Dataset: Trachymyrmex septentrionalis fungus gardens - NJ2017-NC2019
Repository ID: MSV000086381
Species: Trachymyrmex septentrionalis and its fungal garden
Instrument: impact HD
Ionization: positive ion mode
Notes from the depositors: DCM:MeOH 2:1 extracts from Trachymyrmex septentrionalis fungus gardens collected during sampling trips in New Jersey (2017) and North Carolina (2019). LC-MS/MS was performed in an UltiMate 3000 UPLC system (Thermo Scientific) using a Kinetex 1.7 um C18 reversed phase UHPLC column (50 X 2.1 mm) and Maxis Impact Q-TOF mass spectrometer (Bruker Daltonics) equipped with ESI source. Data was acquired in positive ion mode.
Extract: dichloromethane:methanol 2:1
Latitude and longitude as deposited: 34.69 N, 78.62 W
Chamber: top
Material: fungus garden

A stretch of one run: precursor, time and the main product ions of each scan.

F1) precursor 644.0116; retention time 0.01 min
mid (5 to 25%): [518.0024 602.0200]
top (over 60%): [644.0111]

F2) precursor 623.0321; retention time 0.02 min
low (up to 5%): [457.9781]
mid (5 to 25%): [289.9309 331.9432 351.9500 393.9645 413.9699 415.9653 455.9827 475.9890 541.0064]
high (25 to 60%): [477.9850 558.0149]
top (over 60%): [540.0045 623.0320]

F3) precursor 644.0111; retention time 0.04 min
low (up to 5%): [603.0236]
mid (5 to 25%): [602.0232]
top (over 60%): [644.0115]

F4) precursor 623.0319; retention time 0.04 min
mid (5 to 25%): [289.9298 331.9419 351.9489 393.9625 413.9701 415.9652 455.9817 457.9779 475.9890 541.0060]
high (25 to 60%): [477.9853 558.0154]
top (over 60%): [540.0037 623.0318]

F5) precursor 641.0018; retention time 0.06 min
mid (5 to 25%): [538.0079 641.0030]
top (over 60%): [602.0231]

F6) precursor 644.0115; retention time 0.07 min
mid (5 to 25%): [562.0023 622.0302 637.9680 639.9785]
high (25 to 60%): [602.0216]
top (over 60%): [644.0105]

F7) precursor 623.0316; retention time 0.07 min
mid (5 to 25%): [289.9295 331.9436 351.9506 393.9635 413.9704 415.9651 455.9825 457.9790 475.9889 541.0050]
high (25 to 60%): [477.9854 558.0152]
top (over 60%): [540.0045 623.0323]

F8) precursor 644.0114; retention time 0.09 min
low (up to 5%): [603.0449]
mid (5 to 25%): [541.9958 582.0110 637.9700]
high (25 to 60%): [602.0201]
top (over 60%): [644.0086]

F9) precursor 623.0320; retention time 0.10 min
low (up to 5%): [289.9297]
mid (5 to 25%): [331.9427 351.9502 393.9624 413.9698 415.9671 455.9817 457.9793 475.9890 541.0076]
high (25 to 60%): [477.9852 558.0146]
top (over 60%): [540.0040 623.0315]

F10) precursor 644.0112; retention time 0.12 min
mid (5 to 25%): [582.0089 603.0338]
high (25 to 60%): [602.0223]
top (over 60%): [644.0102]

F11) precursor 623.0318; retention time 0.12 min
low (up to 5%): [289.9289]
mid (5 to 25%): [331.9428 351.9493 393.9621 413.9697 415.9641 455.9815 457.9783 475.9890 541.0073]
high (25 to 60%): [477.9849 558.0143]
top (over 60%): [540.0038 623.0316]

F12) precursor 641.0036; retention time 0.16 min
mid (5 to 25%): [540.0063 603.0164 641.0017]
top (over 60%): [602.0192]

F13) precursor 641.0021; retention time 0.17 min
mid (5 to 25%): [307.4851 540.0122 603.0255]
top (over 60%): [602.0221]

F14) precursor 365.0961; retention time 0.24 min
low (up to 5%): [138.0274 172.0234 204.0362 211.0458 235.0517]
mid (5 to 25%): [138.9457 187.0352 205.0443 215.0324 232.9838 327.1015]
high (25 to 60%): [203.0323]
top (over 60%): [175.0343 365.0952]

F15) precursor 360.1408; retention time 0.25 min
mid (5 to 25%): [68.9944 99.0092 115.0087 172.0260 175.0319 187.0316 205.0472 206.0507]
high (25 to 60%): [96.9947 108.9966 163.0355]
top (over 60%): [84.9925 127.0095 145.0228]

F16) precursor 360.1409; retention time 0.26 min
mid (5 to 25%): [99.0113 115.0070 172.0250 175.0354 187.0324 206.0530]
high (25 to 60%): [96.9955 108.9969 163.0362 181.9859 205.0487]
top (over 60%): [84.9926 127.0094 145.0233]

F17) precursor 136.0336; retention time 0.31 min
low (up to 5%): [98.9420 110.0039]
mid (5 to 25%): [91.9878 120.0092]
top (over 60%): [119.0048 136.0341]

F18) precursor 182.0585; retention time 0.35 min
low (up to 5%): [72.8979 97.9350 113.9323 119.9772 164.0440]
mid (5 to 25%): [98.9428 107.0173 137.0492 147.0203]
high (25 to 60%): [95.0152 119.0191 123.0153 136.0474]
top (over 60%): [91.0192]

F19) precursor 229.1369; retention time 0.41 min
low (up to 5%): [128.9206]
mid (5 to 25%): [70.0267 96.0457 114.0246 114.0619 124.0463 143.0603]
top (over 60%): [142.0591 229.1354]

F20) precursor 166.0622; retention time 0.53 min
low (up to 5%): [77.0021 79.0178 84.9245 105.0119 107.0176 118.0339 119.0427]
mid (5 to 25%): [91.0193 93.0353 95.0142 104.0251 121.0545]
top (over 60%): [103.0213 120.0507]

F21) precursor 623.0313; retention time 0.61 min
mid (5 to 25%): [289.9290 331.9430 351.9503 393.9632 413.9705 415.9660 455.9817 457.9778 475.9885 541.0061]
high (25 to 60%): [477.9846 558.0150]
top (over 60%): [540.0038 623.0316]

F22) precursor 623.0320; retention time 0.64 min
mid (5 to 25%): [289.9303 331.9441 351.9507 393.9628 413.9701 415.9657 455.9833 457.9784 475.9896 541.0069]
high (25 to 60%): [477.9846 558.0154]
top (over 60%): [540.0038 623.0316]

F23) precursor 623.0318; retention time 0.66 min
mid (5 to 25%): [289.9286 331.9426 351.9504 393.9632 413.9698 415.9659 455.9827 457.9794 475.9885 541.0062]
high (25 to 60%): [477.9850 558.0152]
top (over 60%): [540.0038 623.0313]

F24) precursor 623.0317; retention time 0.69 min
mid (5 to 25%): [289.9291 331.9425 351.9501 393.9632 413.9696 415.9654 455.9823 457.9778 475.9894 541.0074]
high (25 to 60%): [477.9843 558.0156]
top (over 60%): [540.0045 623.0321]

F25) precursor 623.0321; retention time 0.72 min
mid (5 to 25%): [289.9305 331.9434 351.9495 393.9632 413.9709 415.9655 455.9822 457.9782 475.9901 541.0064]
high (25 to 60%): [477.9852 558.0150]
top (over 60%): [540.0039 623.0317]

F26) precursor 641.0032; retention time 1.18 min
top (over 60%): [602.0238]

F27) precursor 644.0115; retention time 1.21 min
low (up to 5%): [603.0209]
high (25 to 60%): [602.0200]
top (over 60%): [644.0092]

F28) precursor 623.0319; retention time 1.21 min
mid (5 to 25%): [289.9301 331.9434 351.9509 393.9633 413.9698 415.9655 455.9826 457.9787 475.9893 541.0081]
high (25 to 60%): [477.9842 558.0139]
top (over 60%): [540.0039 623.0315]

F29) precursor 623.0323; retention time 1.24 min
mid (5 to 25%): [289.9303 331.9434 351.9510 393.9624 413.9701 415.9655 455.9821 457.9783 475.9894 541.0071]
high (25 to 60%): [477.9852 558.0150]
top (over 60%): [540.0040 623.0317]

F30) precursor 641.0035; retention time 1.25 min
mid (5 to 25%): [582.0171]
top (over 60%): [602.0215]

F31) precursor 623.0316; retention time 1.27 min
mid (5 to 25%): [289.9297 331.9431 351.9499 393.9631 413.9695 415.9660 455.9818 457.9775 475.9901 541.0065]
high (25 to 60%): [477.9849 558.0153]
top (over 60%): [540.0034 623.0316]

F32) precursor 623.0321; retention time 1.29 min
mid (5 to 25%): [289.9293 331.9433 351.9507 393.9632 413.9702 415.9656 455.9825 457.9794 475.9888 541.0077]
high (25 to 60%): [477.9859 558.0150]
top (over 60%): [540.0046 623.0315]

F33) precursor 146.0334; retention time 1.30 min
low (up to 5%): [90.0080]
mid (5 to 25%): [91.0195 104.0161 117.0275 118.0339 128.0198]
top (over 60%): [146.0337]

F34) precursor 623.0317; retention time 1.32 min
mid (5 to 25%): [289.9304 331.9431 351.9505 393.9626 413.9687 415.9665 455.9823 457.9780 475.9886 541.0052]
high (25 to 60%): [477.9846 558.0159]
top (over 60%): [540.0035 623.0316]

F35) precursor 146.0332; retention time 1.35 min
low (up to 5%): [98.9719 128.0189]
mid (5 to 25%): [77.0003 91.0204 104.0184 117.0270 118.0335]
top (over 60%): [146.0338]

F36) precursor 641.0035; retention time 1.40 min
high (25 to 60%): [603.0217]
top (over 60%): [602.0253]

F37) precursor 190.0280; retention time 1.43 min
low (up to 5%): [117.0225 134.0319 145.0203 190.0291]
mid (5 to 25%): [89.0040 163.0341]
high (25 to 60%): [116.0186 144.0175]
top (over 60%): [162.0302]

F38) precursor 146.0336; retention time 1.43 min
mid (5 to 25%): [77.0011 91.0192 117.0272 118.0340]
top (over 60%): [146.0329]

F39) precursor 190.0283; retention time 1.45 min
low (up to 5%): [117.0214 134.0319 145.0205 190.0282]
mid (5 to 25%): [89.0035 163.0336]
high (25 to 60%): [116.0188 144.0176]
top (over 60%): [162.0303]

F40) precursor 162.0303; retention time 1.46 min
low (up to 5%): [117.0031]
mid (5 to 25%): [89.0027 120.0173 134.0325 145.0189]
high (25 to 60%): [116.0195 144.0179]
top (over 60%): [162.0296]

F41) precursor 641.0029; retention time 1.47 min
mid (5 to 25%): [317.4789]
high (25 to 60%): [603.0355]
top (over 60%): [602.0257]

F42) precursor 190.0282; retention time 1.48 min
low (up to 5%): [117.0218 134.0318 145.0202]
mid (5 to 25%): [89.0035 163.0331]
high (25 to 60%): [116.0187 144.0175]
top (over 60%): [162.0303]

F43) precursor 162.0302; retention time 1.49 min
low (up to 5%): [117.0194]
mid (5 to 25%): [89.0038 120.0116]
high (25 to 60%): [116.0186 144.0166]
top (over 60%): [162.0297]

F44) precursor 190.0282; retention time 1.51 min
low (up to 5%): [117.0224 134.0324 145.0208]
mid (5 to 25%): [89.0037 163.0332]
high (25 to 60%): [116.0186 144.0176]
top (over 60%): [162.0302]

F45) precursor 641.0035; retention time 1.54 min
mid (5 to 25%): [603.0372]
top (over 60%): [602.0220]

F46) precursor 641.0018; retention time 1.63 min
top (over 60%): [602.0248]

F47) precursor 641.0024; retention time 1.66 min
high (25 to 60%): [603.0267]
top (over 60%): [602.0203]

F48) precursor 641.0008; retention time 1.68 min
mid (5 to 25%): [308.4790]
top (over 60%): [602.0258]

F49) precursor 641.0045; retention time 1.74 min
mid (5 to 25%): [327.4830]
high (25 to 60%): [603.0185]
top (over 60%): [602.0269]

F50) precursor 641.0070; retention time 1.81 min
mid (5 to 25%): [640.9979]
top (over 60%): [602.0203]

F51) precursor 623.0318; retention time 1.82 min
low (up to 5%): [353.9467]
mid (5 to 25%): [289.9299 331.9421 351.9515 393.9634 413.9689 415.9650 455.9820 475.9908 541.0054]
high (25 to 60%): [477.9849 558.0154]
top (over 60%): [540.0035 623.0316]

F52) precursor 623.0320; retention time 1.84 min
mid (5 to 25%): [289.9290 331.9430 351.9495 393.9634 413.9697 415.9659 455.9823 457.9782 475.9893 541.0062]
high (25 to 60%): [477.9860 558.0151]
top (over 60%): [540.0041 623.0310]

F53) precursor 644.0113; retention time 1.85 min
mid (5 to 25%): [602.0227]
top (over 60%): [644.0098]

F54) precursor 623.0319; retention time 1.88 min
mid (5 to 25%): [289.9297 331.9427 351.9507 393.9637 413.9708 415.9660 455.9820 457.9787 475.9887 541.0066]
high (25 to 60%): [477.9850 558.0151]
top (over 60%): [540.0040 623.0319]

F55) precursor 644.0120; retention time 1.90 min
mid (5 to 25%): [582.0173 639.9576]
high (25 to 60%): [602.0247]
top (over 60%): [644.0120]

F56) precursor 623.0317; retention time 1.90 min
low (up to 5%): [478.9858]
mid (5 to 25%): [289.9303 331.9429 351.9512 393.9624 413.9711 415.9657 455.9825 475.9888 541.0076 558.0148]
high (25 to 60%): [477.9850]
top (over 60%): [540.0037 623.0320]

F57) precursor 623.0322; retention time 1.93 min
mid (5 to 25%): [289.9294 331.9429 351.9498 393.9623 413.9707 415.9666 455.9831 457.9789 475.9895 541.0062]
high (25 to 60%): [477.9851 558.0154]
top (over 60%): [540.0040 623.0317]

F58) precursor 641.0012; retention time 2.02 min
mid (5 to 25%): [622.0332 641.0065]
top (over 60%): [602.0239]

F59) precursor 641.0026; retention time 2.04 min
top (over 60%): [602.0198]

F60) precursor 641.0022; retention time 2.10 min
mid (5 to 25%): [540.0015 603.0164]
top (over 60%): [602.0245]

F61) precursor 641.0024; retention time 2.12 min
top (over 60%): [602.0190]

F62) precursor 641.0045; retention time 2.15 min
mid (5 to 25%): [477.9852]
top (over 60%): [602.0248]

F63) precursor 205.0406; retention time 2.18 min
low (up to 5%): [129.0154 132.0175]
mid (5 to 25%): [92.0151 120.0117 130.0002 148.0140 148.0299 205.0397]
top (over 60%): [147.0287]

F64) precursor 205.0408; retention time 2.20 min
low (up to 5%): [84.9230 104.0174 129.0178 148.0290 160.0378 162.0737]
mid (5 to 25%): [92.0144 120.0131 130.0031 132.0169 148.0131 205.0401]
top (over 60%): [147.0290]

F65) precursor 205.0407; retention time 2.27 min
low (up to 5%): [92.0183 104.0162 149.0152]
mid (5 to 25%): [120.0130 129.0138 130.0000 148.0131 205.0402]
top (over 60%): [147.0284]

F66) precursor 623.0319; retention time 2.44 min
mid (5 to 25%): [289.9291 331.9423 351.9501 353.9451 393.9628 413.9709 415.9645 455.9820 475.9892 541.0066]
high (25 to 60%): [477.9858 558.0153]
top (over 60%): [540.0041 623.0316]

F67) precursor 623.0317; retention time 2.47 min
mid (5 to 25%): [289.9292 331.9435 351.9507 393.9630 413.9701 415.9649 455.9829 457.9794 475.9899 541.0058]
high (25 to 60%): [477.9846 558.0153]
top (over 60%): [540.0040 623.0316]

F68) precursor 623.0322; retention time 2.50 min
mid (5 to 25%): [289.9307 331.9424 351.9496 393.9630 413.9704 415.9663 455.9816 457.9777 475.9895 541.0059]
high (25 to 60%): [477.9843 558.0146]
top (over 60%): [540.0034 623.0316]

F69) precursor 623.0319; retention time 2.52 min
mid (5 to 25%): [289.9297 331.9430 351.9526 393.9626 413.9695 415.9654 455.9828 457.9785 475.9885 541.0057]
high (25 to 60%): [477.9850 558.0139]
top (over 60%): [540.0036 623.0317]

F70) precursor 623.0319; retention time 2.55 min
mid (5 to 25%): [289.9292 331.9423 351.9500 393.9627 413.9705 415.9660 455.9827 457.9768 475.9898 541.0063]
high (25 to 60%): [477.9852 558.0152]
top (over 60%): [540.0038 623.0315]

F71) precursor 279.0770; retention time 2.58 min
low (up to 5%): [93.0207 95.0268 109.0172 205.0265]
mid (5 to 25%): [122.0408 125.0595 213.0937 279.0762]
high (25 to 60%): [92.0150 108.0126 155.9861 186.0112 204.0235]
top (over 60%): [124.0572]

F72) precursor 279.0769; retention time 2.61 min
low (up to 5%): [107.0289 110.0286 125.0418 125.0614]
mid (5 to 25%): [95.0266 122.0413 186.0109 213.0939 279.0757]
high (25 to 60%): [92.0150 155.9858 204.0234]
top (over 60%): [108.0126 124.0574]

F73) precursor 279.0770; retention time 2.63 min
low (up to 5%): [109.0160 156.9894 205.0271]
mid (5 to 25%): [92.0149 95.0266 122.0420 125.0607 213.0939 279.0767]
high (25 to 60%): [155.9856 186.0109 204.0231]
top (over 60%): [108.0127 124.0573]

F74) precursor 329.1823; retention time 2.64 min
low (up to 5%): [123.0897 149.0676 175.0337]
top (over 60%): [327.1664 329.1822]

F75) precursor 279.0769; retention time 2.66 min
mid (5 to 25%): [64.9999 93.0213 122.0411 125.0413 125.0607 186.0105 213.0921 279.0790]
high (25 to 60%): [92.0152 108.0126 120.0511 155.9858 204.0221]
top (over 60%): [124.0577]

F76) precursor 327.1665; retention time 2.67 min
low (up to 5%): [137.0303 223.1106 233.0924]
mid (5 to 25%): [267.1757 325.1498]
top (over 60%): [327.1662]

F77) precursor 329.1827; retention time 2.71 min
low (up to 5%): [154.0594 171.1219 327.1259]
mid (5 to 25%): [72.0419 327.1674]
top (over 60%): [329.1819]

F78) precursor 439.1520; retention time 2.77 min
low (up to 5%): [119.0542 135.0895 140.0421 149.0341 175.0150 203.0315 211.0446 307.1029 437.1635]
mid (5 to 25%): [437.2288]
top (over 60%): [439.1505]

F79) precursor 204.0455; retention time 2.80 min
low (up to 5%): [129.0403 134.0343 145.0203 204.0439]
mid (5 to 25%): [89.0048 116.0190 163.0336]
high (25 to 60%): [144.0176]
top (over 60%): [162.0302]

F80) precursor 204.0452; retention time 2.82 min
low (up to 5%): [105.0399 117.0019 117.0230 134.0352 145.0234 190.0256 204.0470]
mid (5 to 25%): [89.0030 116.0190 163.0355]
high (25 to 60%): [144.0177]
top (over 60%): [162.0300]

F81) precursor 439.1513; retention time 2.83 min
low (up to 5%): [119.0563 137.0302 170.0948 437.1743 437.2191]
mid (5 to 25%): [184.0503 366.1215]
top (over 60%): [439.1508]

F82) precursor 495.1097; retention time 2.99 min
mid (5 to 25%): [137.0321 161.0352 163.0493 175.0516 179.0462 193.0659 205.0661 275.0558 285.0938 297.1017 318.0296 334.0505]
high (25 to 60%): [131.0206]
top (over 60%): [333.0505]

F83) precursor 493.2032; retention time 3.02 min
mid (5 to 25%): [84.9928 149.0326 151.0480 161.0345 193.0665 199.0553 285.0975]
high (25 to 60%): [137.0326 147.0170 162.0413 175.0524 297.0988]
top (over 60%): [131.0208 163.0503]

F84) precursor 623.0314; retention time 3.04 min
mid (5 to 25%): [289.9296 331.9434 351.9507 353.9446 393.9631 413.9696 415.9649 455.9824 475.9888 541.0071]
high (25 to 60%): [477.9847 558.0151]
top (over 60%): [540.0035 623.0317]

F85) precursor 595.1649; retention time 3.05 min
low (up to 5%): [137.0309 140.0445 339.1728 356.1685 379.1192 398.1285 593.2239]
mid (5 to 25%): [184.0486 288.0444 355.1622]
top (over 60%): [287.0410]

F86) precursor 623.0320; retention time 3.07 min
mid (5 to 25%): [317.0540 331.9437 351.9501 393.9635 413.9698 415.9655 455.9832 457.9787 475.9896 541.0063]
high (25 to 60%): [477.9853 558.0150]
top (over 60%): [540.0037 623.0318]

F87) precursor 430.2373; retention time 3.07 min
low (up to 5%): [81.0347 84.0469 124.0901 160.0420 303.0378]
mid (5 to 25%): [99.0110 102.0579 115.0079 123.0874 217.1071 242.1219 430.2394]
high (25 to 60%): [159.0399]
top (over 60%): [216.1041]

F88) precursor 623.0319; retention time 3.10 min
mid (5 to 25%): [289.9289 331.9431 351.9494 393.9630 413.9699 415.9669 455.9838 457.9804 475.9899 541.0060]
high (25 to 60%): [477.9850 558.0150]
top (over 60%): [540.0037 623.0322]

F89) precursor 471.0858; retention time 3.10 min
low (up to 5%): [183.0887 243.1190 343.0066 347.0210 380.0341 469.2327]
mid (5 to 25%): [185.0200 287.0435 310.0270 361.0146 379.0268]
high (25 to 60%): [308.0168 309.0230]
top (over 60%): [471.0862]

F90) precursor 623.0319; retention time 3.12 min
mid (5 to 25%): [289.9304 331.9422 351.9511 393.9634 413.9692 415.9656 455.9819 457.9795 475.9889 541.0074]
high (25 to 60%): [477.9847 558.0148]
top (over 60%): [540.0040 623.0317]

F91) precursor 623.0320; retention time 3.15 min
mid (5 to 25%): [289.9289 331.9434 351.9502 393.9633 413.9699 415.9658 455.9818 457.9799 475.9901 541.0072]
high (25 to 60%): [477.9855 558.0153]
top (over 60%): [540.0039 623.0322]
